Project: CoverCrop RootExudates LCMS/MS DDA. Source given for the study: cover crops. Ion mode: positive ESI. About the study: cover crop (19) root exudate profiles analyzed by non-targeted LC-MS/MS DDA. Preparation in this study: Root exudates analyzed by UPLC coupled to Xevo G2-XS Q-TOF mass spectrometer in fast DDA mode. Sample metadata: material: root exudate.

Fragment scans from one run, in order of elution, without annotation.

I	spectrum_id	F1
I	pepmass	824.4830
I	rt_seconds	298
89.0598   134
133.0873   383
173.0871   90
177.1152   204
305.1588   95
393.2135   76
807.4621   999
808.4372   101
808.4678   439
824.4919   961

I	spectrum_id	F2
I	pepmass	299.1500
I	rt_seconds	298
118.0702   115
126.1261   91
170.0987   107
171.1026   256
183.1055   68
199.0861   123
216.1014   154
217.1017   999
218.0991   70
218.1164   339

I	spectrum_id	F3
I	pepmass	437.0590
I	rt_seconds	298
112.1107   75
112.1167   109
149.0238   386
149.0313   197
204.9787   73
207.0670   999
245.0452   103
265.1084   200
338.1229   85
338.1826   75

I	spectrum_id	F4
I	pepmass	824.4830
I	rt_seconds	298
131.0731   141
133.0864   322
177.1154   291
468.2654   138
741.2952   157
807.3758   211
807.4114   252
807.4608   999
808.4626   222
824.4891   830

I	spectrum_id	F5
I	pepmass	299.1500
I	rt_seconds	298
126.1294   93
170.0968   176
171.1008   359
199.0825   149
199.0902   251
216.1031   237
217.1040   999
218.1100   205
218.1215   141
224.0730   89

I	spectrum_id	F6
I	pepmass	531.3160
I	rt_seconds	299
89.0607   571
99.0803   175
131.0723   78
133.0870   999
149.0229   109
177.1139   230
207.0637   184
207.0750   102
265.1066   82
531.3210   134

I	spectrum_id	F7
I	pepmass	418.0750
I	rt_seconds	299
135.0815   112
149.0243   999
204.9819   397
207.0667   519
263.0186   231
263.0297   115
265.1070   104
277.0782   105
317.0357   124
336.1195   103

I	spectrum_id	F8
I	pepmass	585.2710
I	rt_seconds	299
120.0816   999
121.0850   50
128.0718   411
146.0611   84
207.0643   128
247.1437   71
265.1138   165
277.1561   765
278.1582   134
585.2661   164

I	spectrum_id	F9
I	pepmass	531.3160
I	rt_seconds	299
87.0457   93
89.0606   546
99.0814   123
133.0872   999
149.0236   88
177.1137   203
195.1245   71
207.0662   183
239.1512   51
265.1071   64

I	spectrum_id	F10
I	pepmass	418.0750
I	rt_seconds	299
112.0831   81
112.1113   104
120.0827   79
121.0293   115
149.0235   999
165.0162   94
204.9811   429
207.0658   673
263.0247   307
265.1095   85

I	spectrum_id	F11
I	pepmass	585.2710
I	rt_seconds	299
120.0810   999
128.0718   451
146.0648   61
207.0650   62
231.1531   81
247.1437   108
265.1084   155
277.1562   808
278.1569   70
585.2694   132

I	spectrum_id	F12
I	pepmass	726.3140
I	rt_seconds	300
110.0705   25
120.0800   15
156.0775   186
206.1161   25
319.1411   15
376.1614   125
521.2115   19
708.3120   20
708.3416   15
726.3242   999

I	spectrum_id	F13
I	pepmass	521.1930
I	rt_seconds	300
110.0716   345
146.0610   66
156.0772   999
157.0793   34
203.0827   61
207.0612   24
207.0708   25
319.1450   31
376.1617   98
402.1472   28

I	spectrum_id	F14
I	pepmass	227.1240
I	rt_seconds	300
118.0619   109
118.0698   100
122.0225   81
127.0514   38
145.0759   999
146.0722   46
146.0846   52
153.0732   51
181.0629   80
200.1425   44

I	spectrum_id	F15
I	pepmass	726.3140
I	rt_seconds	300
110.0727   263
156.0773   999
206.1160   81
319.1415   62
327.1390   60
376.1620   668
521.2169   85
708.3086   113
708.3367   78
709.3311   77

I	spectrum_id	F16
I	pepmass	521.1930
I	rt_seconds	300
110.0723   373
146.0594   68
156.0768   999
203.0828   69
207.0651   25
265.1117   25
297.1413   26
376.1630   120
503.2019   29

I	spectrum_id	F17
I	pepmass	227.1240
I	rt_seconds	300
77.0372   86
91.0549   114
114.0919   120
118.0675   231
127.0596   193
129.0717   192
143.0872   106
145.0721   309
145.0788   999
171.0860   99

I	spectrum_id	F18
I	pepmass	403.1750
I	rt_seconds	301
113.0265   426
130.0660   905
135.0824   399
146.0620   665
149.0271   469
159.0910   999
171.0649   404
216.1389   875
274.1412   415
321.2234   813

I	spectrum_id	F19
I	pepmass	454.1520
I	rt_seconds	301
86.0971   80
104.1100   352
114.0699   112
149.0240   636
184.0739   773
193.1497   96
207.0665   999
293.1716   134
372.1463   84
436.2471   89

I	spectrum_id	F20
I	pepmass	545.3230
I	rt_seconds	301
114.0690   106
120.0788   66
133.0869   101
149.0237   46
207.0677   126
215.1149   999
216.1198   109
233.1210   50
240.1600   174
265.1145   72

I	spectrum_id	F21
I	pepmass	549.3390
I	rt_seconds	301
84.0859   237
131.0737   193
133.0887   225
149.0229   502
177.0986   406
207.0655   999
265.1090   278
378.2676   274
435.3234   361
435.3387   512

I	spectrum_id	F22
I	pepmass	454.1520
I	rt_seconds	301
86.1012   83
104.1069   460
114.0690   68
149.0235   696
149.0353   95
184.0739   999
207.0663   864
265.1141   89
293.1782   72
436.2445   110

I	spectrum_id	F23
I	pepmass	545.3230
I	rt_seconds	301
89.0596   62
114.0682   73
133.0879   112
149.0255   92
207.0681   124
215.1152   999
233.1232   72
240.1636   127
265.1096   80
528.2914   74

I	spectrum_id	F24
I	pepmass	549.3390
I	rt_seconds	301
121.0317   236
133.0899   591
149.0252   528
207.0573   353
207.0676   999
211.0802   278
265.1049   352
448.2285   256
499.2453   210
514.3065   224

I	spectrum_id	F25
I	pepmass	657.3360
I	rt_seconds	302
120.0813   622
146.0609   105
182.1175   163
200.1270   81
277.1554   999
278.1591   104
301.1924   79
327.1707   55
476.2775   220
477.2802   69

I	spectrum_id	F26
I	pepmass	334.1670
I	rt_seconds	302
126.1275   441
149.0233   999
150.0546   102
186.1508   146
189.0554   181
252.1242   133
252.1396   125
253.0921   110
253.1021   232
253.1191   94

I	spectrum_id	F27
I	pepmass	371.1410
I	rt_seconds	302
99.0110   59
149.0223   32
157.0824   241
255.0860   999
256.0866   110
270.1829   35
271.1421   39
289.1174   40
290.1443   41
353.1870   41

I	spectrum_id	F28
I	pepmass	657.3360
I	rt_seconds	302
120.0812   654
146.0603   126
182.1187   171
200.1285   93
277.1555   999
278.1586   116
301.1925   59
327.1707   58
458.2622   47
476.2777   175

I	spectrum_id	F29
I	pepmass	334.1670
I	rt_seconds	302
121.0299   134
126.1245   277
126.1318   517
131.0499   176
149.0240   999
186.1507   375
189.0607   184
252.1237   259
252.1372   180
253.1016   322

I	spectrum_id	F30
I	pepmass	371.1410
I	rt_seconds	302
149.0264   126
157.0858   249
158.0953   52
189.0686   49
225.0713   51
255.0844   999
256.0934   169
271.1112   52
271.1485   52
354.1712   63

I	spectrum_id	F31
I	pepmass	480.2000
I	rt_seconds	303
149.0237   512
150.0274   26
207.0657   999
208.0694   98
265.1086   26

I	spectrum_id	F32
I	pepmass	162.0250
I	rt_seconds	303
65.0400   999
66.0448   72
75.0234   402
77.0409   71
93.0333   148
103.0207   214
118.0605   69
121.0210   92
121.0308   491
130.0687   76

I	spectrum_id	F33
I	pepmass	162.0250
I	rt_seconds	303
65.0379   999
75.0244   225
93.0335   81
104.0571   112
116.0530   116
121.0262   193
121.0344   76
128.0621   89
134.1078   89
144.0497   129

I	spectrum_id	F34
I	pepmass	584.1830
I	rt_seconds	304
204.9822   138
206.0233   181
207.0671   223
235.0445   113
263.0228   114
264.0650   448
265.1097   319
281.0338   156
302.0913   999
443.1435   105

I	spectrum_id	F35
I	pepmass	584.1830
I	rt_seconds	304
204.9800   172
206.0306   63
207.0660   236
235.0427   82
264.0645   516
265.1087   355
281.0371   114
302.0917   999
303.0925   76
487.0952   82

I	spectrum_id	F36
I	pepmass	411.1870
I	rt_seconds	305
135.0811   407
139.0713   448
139.0780   288
140.0810   200
149.0236   200
183.1001   999
237.0755   214
277.1447   237
330.1360   319
393.2032   302

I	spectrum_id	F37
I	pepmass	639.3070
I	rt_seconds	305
207.0614   37
207.0705   47
220.1434   31
357.2139   999
358.2107   71
358.2280   51
371.2254   78
371.2433   30
553.6050   26
621.2404   27

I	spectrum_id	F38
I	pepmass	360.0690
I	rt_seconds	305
110.9793   82
121.0339   113
135.0819   111
149.0251   999
204.9823   594
207.0680   348
258.9943   194
278.1068   125
278.1772   106
279.1832   90

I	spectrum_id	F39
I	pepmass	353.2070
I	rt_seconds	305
149.0236   573
156.1065   297
168.0302   508
183.0998   339
255.0820   950
255.0906   438
271.1647   999
272.1291   710
296.1491   312
335.2441   312

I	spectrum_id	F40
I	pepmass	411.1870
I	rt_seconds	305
135.0824   531
139.0734   618
149.0232   371
183.1011   999
207.0653   454
215.0934   482
237.0737   352
277.1411   549
393.1973   308
394.2031   336

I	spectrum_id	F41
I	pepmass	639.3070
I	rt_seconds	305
207.0667   81
256.1659   66
265.1034   32
357.2137   999
358.2180   103
365.0395   32
371.2331   169
372.2408   36
406.2315   44
437.0759   44

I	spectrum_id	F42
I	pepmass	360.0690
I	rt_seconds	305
121.0296   181
135.0832   255
149.0224   999
204.9823   276
207.0679   568
207.0799   276
260.1656   239
261.1710   200
273.1107   196
278.1157   358

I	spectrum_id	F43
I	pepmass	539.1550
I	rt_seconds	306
100.1140   154
149.0248   165
207.0659   360
207.0753   78
265.1108   149
315.2118   109
363.1081   283
365.1201   226
435.1271   999
436.1234   74

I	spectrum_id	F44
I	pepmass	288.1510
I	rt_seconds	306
83.0858   999
87.0477   378
88.0389   256
100.1160   191
103.0377   184
103.0444   206
170.1145   388
170.1251   330
171.1212   233
206.1591   292

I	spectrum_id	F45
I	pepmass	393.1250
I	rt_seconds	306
149.0245   378
207.0695   154
215.0559   455
219.1019   228
273.0958   999
277.1444   159
289.1070   205
293.0966   159
312.1208   335
335.1123   499

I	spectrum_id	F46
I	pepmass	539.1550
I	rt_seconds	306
100.1139   407
149.0247   453
207.0669   999
208.0678   132
265.1145   335
315.1995   167
315.2181   164
363.1073   431
365.1269   171
435.1261   601

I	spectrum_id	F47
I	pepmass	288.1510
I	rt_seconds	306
83.0876   824
88.0389   230
103.0346   226
113.0227   159
120.0831   215
164.1458   160
170.1172   999
206.1204   300
206.1283   316
206.1370   252

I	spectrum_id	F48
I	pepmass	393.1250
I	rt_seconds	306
149.0252   194
215.0516   421
215.0602   216
219.0992   178
273.0966   999
289.1083   295
294.1074   138
311.1095   103
312.1308   289
335.1138   659

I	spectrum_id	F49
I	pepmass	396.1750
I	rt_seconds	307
112.1133   47
149.0241   364
149.0314   107
189.0548   116
207.0660   999
208.0684   98
265.1092   648
266.1103   83
314.1361   187
315.1455   41

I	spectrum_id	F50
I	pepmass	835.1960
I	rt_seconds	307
361.0219   392
362.0322   28
437.0753   999
437.1035   58
438.0762   91
438.0919   67
643.1393   67
817.1901   175
818.1927   49
835.1975   243

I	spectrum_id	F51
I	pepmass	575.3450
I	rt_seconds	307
89.0600   449
133.0870   999
149.0221   397
167.0332   351
177.1112   215
207.0685   915
256.0744   177
265.1053   350
413.0696   722
413.0843   294

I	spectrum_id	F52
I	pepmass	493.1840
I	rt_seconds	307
149.0253   329
156.0788   161
207.0677   999
255.0673   280
265.1066   118
333.0077   139
389.1545   145
389.1794   121
435.2605   106
493.1784   114

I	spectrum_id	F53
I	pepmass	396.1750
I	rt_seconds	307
86.0963   39
149.0239   432
189.0554   60
207.0658   999
208.0718   76
265.1092   616
266.1122   60
296.1322   40
314.1409   134
315.1377   66

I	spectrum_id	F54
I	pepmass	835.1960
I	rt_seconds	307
361.0244   352
362.0314   29
437.0778   999
438.0810   133
643.1295   26
643.1525   23
644.1421   24
817.1879   99
818.2035   60
835.1975   267

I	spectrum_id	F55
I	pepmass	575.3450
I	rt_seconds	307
89.0589   370
133.0864   884
149.0252   370
167.0327   319
207.0663   999
265.1099   539
413.0708   786
414.0800   223
471.1163   221
575.3502   237

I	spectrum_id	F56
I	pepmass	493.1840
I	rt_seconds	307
149.0253   383
156.0758   232
207.0673   999
237.0652   186
255.0640   559
261.1327   395
265.1060   334
283.0642   230
305.0643   199
435.2545   181

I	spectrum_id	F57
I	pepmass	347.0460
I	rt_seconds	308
121.0271   35
149.0233   999
150.0312   79
171.0058   161
207.0666   324
208.0738   27
221.1300   42
229.0474   135
265.1210   51
265.1529   46

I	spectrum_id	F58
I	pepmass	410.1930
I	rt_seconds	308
157.0502   100
197.0447   119
215.0941   183
237.0747   240
292.1336   999
293.1389   141
310.1435   237
310.1582   72
328.1546   884
329.1582   175

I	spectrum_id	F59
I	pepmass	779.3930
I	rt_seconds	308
397.2089   104
542.2625   95
761.3876   999
762.3909   514
779.3982   531

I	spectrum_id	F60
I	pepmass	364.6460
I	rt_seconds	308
91.0558   113
105.0712   192
110.0720   999
133.1020   174
136.0753   81
146.0579   70
156.0773   835
180.1379   129
203.0827   131
347.1812   69

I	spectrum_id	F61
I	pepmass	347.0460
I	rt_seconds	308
121.0299   42
149.0235   999
150.0269   66
171.0038   125
171.0137   59
207.0659   328
221.1305   44
229.0496   177
265.1113   36
265.1581   66

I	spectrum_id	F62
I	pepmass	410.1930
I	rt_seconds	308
157.0501   66
197.0443   91
215.0923   89
237.0741   154
264.1397   72
292.1342   999
293.1388   101
310.1444   326
328.1549   940
329.1585   153

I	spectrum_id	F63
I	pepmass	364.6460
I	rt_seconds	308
91.0565   125
105.0714   163
110.0718   990
118.0665   165
133.1028   195
146.0641   106
156.0780   999
180.1392   122
203.0824   114
347.1819   109

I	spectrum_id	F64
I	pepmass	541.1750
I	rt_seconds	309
114.0926   299
210.1483   209
228.1588   145
266.2109   148
283.2412   162
300.2649   255
393.2105   999
394.2156   136
410.3032   267
523.3870   198

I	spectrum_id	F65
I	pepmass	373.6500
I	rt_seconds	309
105.0698   65
110.0717   572
118.0678   73
133.1016   169
146.0604   114
156.0779   591
180.1410   63
203.0806   76
274.0837   96
292.0974   999

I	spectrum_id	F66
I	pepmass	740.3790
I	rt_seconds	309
129.0661   230
146.0608   332
147.0765   74
268.1911   177
292.1299   598
293.1342   66
473.2021   128
541.3024   55
559.3132   999
560.3170   290

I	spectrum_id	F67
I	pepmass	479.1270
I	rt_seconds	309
149.0239   695
179.0332   38
189.0567   44
207.0658   999
247.0598   49
255.0840   39
265.1078   570
273.0959   48
305.0986   133
421.1107   146

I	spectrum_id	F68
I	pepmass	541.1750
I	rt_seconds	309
114.0923   506
210.1481   314
228.1628   234
266.2106   290
300.2616   262
393.2094   999
393.2793   284
410.2986   327
411.3007   245
523.3889   520

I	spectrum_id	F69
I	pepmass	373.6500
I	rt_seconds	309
110.0718   371
118.0675   55
120.0821   50
133.1004   102
146.0599   91
149.0220   47
156.0770   456
274.0908   77
292.0980   999
293.1016   102

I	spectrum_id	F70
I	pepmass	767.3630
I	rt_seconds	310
160.0725   160
177.0993   999
397.1917   344
520.2868   172
586.8029   157
749.3398   196
749.3665   187
750.3242   146
750.3749   197
751.4104   250

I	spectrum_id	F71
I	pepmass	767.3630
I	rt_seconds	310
177.0996   53
206.1724   11
397.1837   41
559.2537   12
679.6561   11
681.1530   10
736.4280   19
749.3698   18
750.3710   16
767.3736   999

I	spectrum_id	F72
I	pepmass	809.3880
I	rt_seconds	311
177.0955   61
177.1058   20
427.1945   103
572.2456   58
791.3737   999
792.3743   460

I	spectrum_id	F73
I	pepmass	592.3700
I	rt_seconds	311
89.0619   268
133.0861   999
143.1093   230
149.0247   218
167.0336   579
177.1104   282
207.0644   488
231.1584   192
265.1028   181
265.1175   208

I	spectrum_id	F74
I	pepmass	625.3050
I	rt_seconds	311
121.0328   257
157.0581   278
207.0597   229
265.1054   341
265.1138   293
305.2202   999
357.1452   229
466.1874   255
486.2453   315
607.3485   277

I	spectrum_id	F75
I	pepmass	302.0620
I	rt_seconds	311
119.0579   388
176.9661   679
203.1245   730
204.9801   678
220.1340   896
220.1432   999
220.9513   812
221.1286   911
221.1390   424
257.0861   381

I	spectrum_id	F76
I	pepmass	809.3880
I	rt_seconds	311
177.0968   55
216.9558   43
427.1748   48
427.1928   65
524.2520   68
572.2510   95
581.2423   52
653.4905   50
791.3714   999
792.3764   578

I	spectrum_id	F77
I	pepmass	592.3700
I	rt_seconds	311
133.0877   703
143.1059   172
143.1160   195
149.0234   590
167.0336   923
177.1116   211
207.0663   999
265.1085   406
368.9708   214
445.0194   179

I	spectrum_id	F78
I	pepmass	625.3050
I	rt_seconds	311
149.0238   17
207.0679   30
265.1057   15
278.1412   10
305.2249   86
306.2329   16
475.7968   11
608.2699   15
608.3120   13
625.3069   999

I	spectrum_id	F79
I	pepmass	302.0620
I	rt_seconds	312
146.0962   273
148.9754   339
176.1075   347
176.9657   490
203.1211   366
204.9870   518
220.1335   410
220.1517   999
220.9556   436
221.1351   639

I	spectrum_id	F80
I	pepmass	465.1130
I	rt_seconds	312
149.0257   56
193.0515   165
207.0673   47
229.0488   77
251.0921   999
252.0954   105
361.0938   53

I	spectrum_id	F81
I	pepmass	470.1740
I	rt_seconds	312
114.0916   738
149.0205   338
149.0288   452
182.1664   451
207.0659   999
211.0761   304
229.0874   572
235.1192   266
287.1291   290
371.0968   598

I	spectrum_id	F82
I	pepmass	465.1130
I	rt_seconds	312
135.0818   31
149.0225   55
193.0495   133
207.0665   48
215.0507   23
229.0485   74
251.0921   999
252.0958   106
361.0897   50

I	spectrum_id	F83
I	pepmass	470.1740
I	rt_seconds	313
114.0894   425
114.0980   344
149.0232   849
207.0686   999
210.1503   254
211.0773   390
229.0855   595
299.1110   276
354.1890   267
371.0913   473

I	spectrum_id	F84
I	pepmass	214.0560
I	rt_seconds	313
92.0508   275
117.0717   209
136.0404   481
141.0733   168
168.0808   999
170.0976   829
171.1021   177
185.1196   307
198.1278   463
199.1357   627

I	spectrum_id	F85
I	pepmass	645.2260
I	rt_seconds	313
114.0668   100
207.0648   23
215.1142   999
216.1173   56

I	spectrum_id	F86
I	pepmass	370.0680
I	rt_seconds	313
128.0336   195
137.0953   71
149.0247   233
156.0315   69
161.0436   485
174.0393   109
189.0383   999
190.0416   139
221.0647   232
311.2110   64

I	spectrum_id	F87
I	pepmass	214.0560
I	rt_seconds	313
117.0707   66
136.0372   86
168.0822   606
169.0851   71
170.0978   402
171.1044   233
172.1111   96
185.1212   357
198.1292   999
199.1365   956

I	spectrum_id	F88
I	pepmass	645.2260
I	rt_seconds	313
96.0545   26
114.0662   72
207.0663   38
215.1144   999
216.1169   37

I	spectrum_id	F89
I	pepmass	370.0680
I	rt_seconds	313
128.0347   145
149.0253   170
149.0614   169
156.0279   102
161.0433   653
174.0403   189
189.0367   999
190.0387   88
271.1136   119
289.1232   84

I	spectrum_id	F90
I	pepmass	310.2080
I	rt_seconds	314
138.1282   213
150.1285   28
264.1955   24
264.2310   49
274.2156   33
292.2278   999
293.2307   175

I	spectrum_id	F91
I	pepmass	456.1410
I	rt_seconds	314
149.0239   820
150.0191   97
168.0266   169
168.0361   87
207.0658   999
208.0656   277
250.1097   93
356.0757   161
356.0899   60
374.0850   84

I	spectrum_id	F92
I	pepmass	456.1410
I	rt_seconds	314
104.1062   61
149.0245   492
168.0298   181
168.0415   45
184.0736   105
207.0659   999
208.0634   194
250.1071   58
356.0754   93
374.0888   47

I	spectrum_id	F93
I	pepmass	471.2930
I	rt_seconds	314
149.0276   158
182.1635   133
207.0665   183
256.1538   138
285.1939   119
296.1997   289
370.2701   999
371.2699   155
426.2948   199
427.2278   146

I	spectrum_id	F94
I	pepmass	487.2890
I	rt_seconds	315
139.1112   193
155.1073   359
165.1260   61
177.0974   198
207.0682   55
275.2016   155
293.2119   999
294.2170   127
311.2249   236
443.1331   65

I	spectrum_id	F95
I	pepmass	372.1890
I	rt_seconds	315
86.0943   84
86.1008   102
132.1021   163
147.0810   279
147.0889   73
223.1130   55
241.1230   999
242.1261   117
273.1595   54
291.1721   116

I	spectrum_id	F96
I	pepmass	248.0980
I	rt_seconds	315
83.0856   27
121.0283   92
121.0350   32
130.0288   476
131.0329   42
148.0402   350
149.0235   999
150.0295   61

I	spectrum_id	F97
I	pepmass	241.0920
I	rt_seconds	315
91.0552   334
107.0502   296
119.0507   227
147.0461   343
147.0806   366
159.0916   999
165.0719   284
171.0805   386
211.0773   358
226.0997   251

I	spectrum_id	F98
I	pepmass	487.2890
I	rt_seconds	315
139.1129   202
155.1051   326
155.1139   92
165.1275   74
177.1002   302
207.0665   74
275.1993   147
293.2120   999
294.2154   155
311.2221   180

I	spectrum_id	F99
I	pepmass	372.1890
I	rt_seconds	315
86.0957   137
132.1022   161
147.0815   305
223.1117   60
241.1228   999
242.1279   153
254.1231   52
273.1682   77
290.1194   75
291.1718   244

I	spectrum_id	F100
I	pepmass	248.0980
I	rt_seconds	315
93.0340   35
121.0284   121
130.0288   456
131.0335   27
148.0399   323
149.0236   999
150.0258   48
